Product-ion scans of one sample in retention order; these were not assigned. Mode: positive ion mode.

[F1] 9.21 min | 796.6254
strong (>30%): 184.0542
medium (5-30%): 104.0800 185.0576 796.6281
weak (<5%): 794.6148

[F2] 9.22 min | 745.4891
strong (>30%): 184.0539 745.4884
medium (5-30%): 489.2440 497.3045 498.3088
weak (<5%): 185.0568 239.2227 313.2642 469.1170 475.3227 490.2443 500.4825 687.4816

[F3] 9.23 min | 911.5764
strong (>30%): 911.5764
medium (5-30%): 659.3624
weak (<5%): 104.0803 184.0526 309.2350 313.2639 419.2500 497.3102 515.2612 516.2665 579.2615 655.3327 656.3344 660.3682 661.3701 685.4680 745.4892 746.4903 749.5198

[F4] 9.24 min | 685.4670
strong (>30%): 685.4660
medium (5-30%): 369.1958 370.1989 429.2198 625.4462
weak (<5%): 137.0742 213.1113 297.1738 315.1841 329.2009 343.1781 371.2029 387.2054 430.2231 431.2272 626.4471 627.4515 682.5997 683.6022

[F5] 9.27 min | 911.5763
strong (>30%): 911.5767
medium (5-30%): 659.3640
weak (<5%): 104.0797 207.9805 313.2643 347.0873 497.3098 515.2581 518.3444 655.3301 656.3368 660.3697 749.5177 750.5208 909.5582

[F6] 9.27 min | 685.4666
strong (>30%): 685.4664
medium (5-30%): 369.1954 429.2187 625.4437 682.5955
weak (<5%): 85.0355 137.0742 159.0959 169.9754 189.1073 213.1107 215.0925 261.1728 297.1742 303.1807 329.2018 339.2434 343.1786 370.1987 371.2061 387.2058 388.2121 401.2218 430.2213 626.4498 627.4500 683.5089 683.5994

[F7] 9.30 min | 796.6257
strong (>30%): 184.0542
medium (5-30%): 185.0573 796.6262
weak (<5%): 104.0801

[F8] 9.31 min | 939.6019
strong (>30%): 939.6002
medium (5-30%): 341.2968 518.4905 520.5049 681.5825 682.5897 774.5523 775.5518 937.5970
weak (<5%): 133.0773 137.0751 159.0970 207.9831 415.3086 472.2259 555.1809 622.0282 627.2086 627.2678 628.2311 645.2319 661.2155 683.5926 734.5282 776.5776 879.5836 936.5894 937.7443

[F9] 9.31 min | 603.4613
strong (>30%): 207.0493 225.0601 493.2672 545.3779 600.4569 601.4447 603.4592
medium (5-30%): 81.0406 121.0771 123.0574 133.0789 145.0788 157.0809 159.0963 169.0805 171.0945 173.1116 179.0569 184.8695 197.0632 213.1073 226.0601 269.2174 279.1613 297.1758 329.2029 433.2497 546.3801

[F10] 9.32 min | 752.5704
strong (>30%): 257.2128 274.2402 275.2264 280.2509 554.4913 572.5032
medium (5-30%): 81.0401 95.0582 109.0743 123.0921 145.0777 159.0957 173.1119 179.1593 231.1950 237.0843 245.2123 258.2161 281.2556 292.2510 376.3125 377.3162 394.3263 524.4783 536.4781 555.4953 573.5040 734.5579

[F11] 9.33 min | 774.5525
strong (>30%): 774.5520
medium (5-30%): 184.0537
weak (<5%): 185.0578 346.2632 612.4994 613.4995 771.5071 771.6082 772.5139 772.6276

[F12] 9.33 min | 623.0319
strong (>30%): 477.9858 540.0037 623.0319
medium (5-30%): 331.9447 351.9507 393.9640 413.9720 415.9658 455.9820 475.9896 541.0069 558.0163
weak (<5%): 289.9302 457.9791

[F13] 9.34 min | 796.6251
strong (>30%): 184.0543
medium (5-30%): 185.0576 796.6243
weak (<5%): 104.0801

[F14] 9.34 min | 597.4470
strong (>30%): 597.4476
medium (5-30%): 308.1991 309.2057 339.1829 341.1988 381.2308 509.3574 523.3695 537.3865 551.4063 595.4464
weak (<5%): 107.0584 342.1986 343.2119 382.2350 423.2817 437.2958 465.3332 466.3317 479.3470 493.3645 495.3597 510.3583 524.3730 538.3972 552.4099 579.4344 580.4391

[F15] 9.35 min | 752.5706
strong (>30%): 257.2123 274.2401 280.2512 554.4918 572.5020
medium (5-30%): 81.0398 95.0573 109.0744 123.0926 131.0612 145.0782 147.0950 159.0959 179.1605 231.1942 245.2112 258.2163 263.2232 275.2263 281.2539 292.2523 376.3139 377.3190 394.3252 536.4794 537.4830 555.4958 573.5080

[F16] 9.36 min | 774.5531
strong (>30%): 184.0543 774.5525
weak (<5%): 185.0576 346.2622 612.4987 771.6079 772.6277

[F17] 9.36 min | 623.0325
strong (>30%): 477.9858 540.0039 623.0321
medium (5-30%): 331.9442 351.9509 393.9624 413.9709 415.9667 455.9835 475.9884 541.0095 558.0155
weak (<5%): 289.9308 457.9812 478.9810

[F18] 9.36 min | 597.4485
strong (>30%): 597.4476
medium (5-30%): 341.1984 595.4487
weak (<5%): 119.0594 147.0950 148.0647 191.0868 308.2015 309.2072 313.1852 323.1946 339.1850 342.2043 343.2070 368.2249 381.2310 423.2756 451.3116 481.3285 495.3413 496.3459 497.3501 509.3573 594.4224

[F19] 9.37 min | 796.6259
strong (>30%): 184.0543
medium (5-30%): 185.0570 796.6230
weak (<5%): 104.0799

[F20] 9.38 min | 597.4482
strong (>30%): 597.4483
medium (5-30%): 341.1986 495.3394 595.4498
weak (<5%): 105.0429 135.0935 145.0800 161.0739 296.1985 308.2007 309.2074 313.1938 325.2042 339.1843 342.2045 343.2159 368.2271 381.2335 382.2339 423.2829 465.3262 466.3358 481.3260 482.3301 496.3403 497.3484 579.4261 594.4213

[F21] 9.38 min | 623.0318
strong (>30%): 540.0037 623.0316
medium (5-30%): 331.9448 351.9494 393.9634 413.9699 415.9662 455.9828 475.9916 477.9840 541.0069 558.0146
weak (<5%): 289.9289 290.9164 457.9799 478.9805

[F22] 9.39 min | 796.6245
strong (>30%): 184.0541
medium (5-30%): 185.0575 796.6224
weak (<5%): 104.0799

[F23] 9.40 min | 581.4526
strong (>30%): 581.4525
medium (5-30%): 293.1995 295.2123 579.4360
weak (<5%): 105.0421 107.0604 119.0618 121.0767 123.0158 135.0937 150.1150 159.0947 169.0796 175.1293 185.1148 189.1441 264.1059 267.1968 282.2645 285.2108 296.3218 309.2105 325.2043 326.2077 343.2169 578.3759 578.4269 578.5876

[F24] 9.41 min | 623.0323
strong (>30%): 477.9848 540.0040 623.0318
medium (5-30%): 331.9439 351.9515 393.9633 413.9702 415.9663 455.9823 475.9897 541.0073 558.0163
weak (<5%): 289.9302 290.9177 395.9594 457.9781

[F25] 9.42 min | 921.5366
strong (>30%): 625.2209 626.2241 627.2211 643.2333
medium (5-30%): 565.1990 583.2122 593.1928 628.2202 639.2830 642.2252 644.2352 645.2299 903.5231 904.5267 905.5302 918.5833 919.5901 921.5342
weak (<5%): 305.9700 497.3076 580.2714 594.2006 607.2505 646.2335 886.5659 917.5833

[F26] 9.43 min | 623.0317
strong (>30%): 477.9855 540.0034 623.0319
medium (5-30%): 287.9358 289.9312 331.9440 351.9512 373.9590 393.9648 413.9712 415.9650 455.9815 457.9774 475.9903 478.9866 541.0081 558.0147
weak (<5%): 125.9664 269.9233 290.9167 291.9253 311.9365 353.9449 395.9591

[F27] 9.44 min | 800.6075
strong (>30%): 184.0543 800.6067
medium (5-30%): 104.0793 132.0782 185.0575 797.6248
weak (<5%): 124.9741 798.6387

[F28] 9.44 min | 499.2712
strong (>30%): 497.3938 499.2723
medium (5-30%): 181.0277
weak (<5%): 184.8708 496.5357

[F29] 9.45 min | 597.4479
strong (>30%): 597.4475
medium (5-30%): 467.3095 595.4313
weak (<5%): 93.0410 157.0806 159.0944 211.1296 308.1998 309.2067 311.2926 325.2020 339.1862 340.1856 341.1981 342.2062 343.2050 381.2287 437.2928 438.3020 468.3143 469.3165 481.3327 549.4285 550.4366 567.4272 577.4232 594.4112 595.2874

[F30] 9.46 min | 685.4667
strong (>30%): 685.4661
medium (5-30%): 369.1953 370.1987 429.2191 625.4412 682.5982
weak (<5%): 84.9995 95.0581 159.0978 169.9762 187.0951 214.1126 279.1565 303.1848 343.1774 387.2103 388.2081 430.2232 519.3614 626.4445 683.4988 683.6038

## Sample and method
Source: Sarcophyton trocheliophorum
MS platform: maXis
Study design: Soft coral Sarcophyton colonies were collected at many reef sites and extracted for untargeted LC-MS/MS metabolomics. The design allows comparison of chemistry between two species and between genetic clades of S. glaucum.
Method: C18 reverse phase, ESI positive, maXis
Material: soft coral tissue, dried
Extract: dichloromethane-methanol (1:1)
Latitude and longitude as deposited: 7.08 N, 134.26 E
Data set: Sarcophyton coral samples from Palau
Accession: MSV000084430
